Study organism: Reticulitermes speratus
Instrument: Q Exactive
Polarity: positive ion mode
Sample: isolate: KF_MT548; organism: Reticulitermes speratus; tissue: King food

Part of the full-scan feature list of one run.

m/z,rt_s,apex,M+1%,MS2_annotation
297.083,152,1.7e7,-,
371.102,152,1.4e7,-,
223.064,152,6.2e6,-,
419.316,153,5.0e5,-,
235.169,153,2.0e5,16,
371.316,153,1.8e5,-,
229.143,153,1.7e5,-,
393.291,153,1.6e5,-,
545.869,154,2.3e6,-,
554.870,154,1.8e6,-,
379.014,154,9.0e5,14,
574.903,154,8.0e5,-,
526.839,154,7.3e5,-,
350.982,154,5.8e5,13,
359.947,154,3.7e5,-,
552.876,154,3.3e5,-,
256.087,154,3.1e5,-,
303.885,154,2.5e5,-,
334.959,154,2.2e5,-,
463.147,154,1.8e5,-,
364.986,154,1.4e5,-,
322.951,154,1.3e5,-,
246.170,154,1.2e5,-,
359.993,154,1.2e5,-,
336.956,154,1.1e5,-,
377.019,154,1.1e5,-,
304.248,156,7.8e7,18,
287.222,156,2.3e7,18,2;2;4-Trimethyl-1;3-pentadienol diisobutyrate; C16H30O4 [M+H]+
242.035,156,4.6e5,-,
362.991,156,3.3e5,-,
302.234,156,2.6e5,-,
232.154,156,2.0e5,8,C11H22NO4+
239.143,156,1.6e5,16,
404.207,159,9.7e6,25,C22H30NO6+
330.915,159,4.9e5,-,
223.097,159,2.3e5,24,
327.919,159,2.0e5,-,
304.272,159,1.9e5,-,
255.159,159,1.6e5,-,
272.186,159,1.5e5,-,
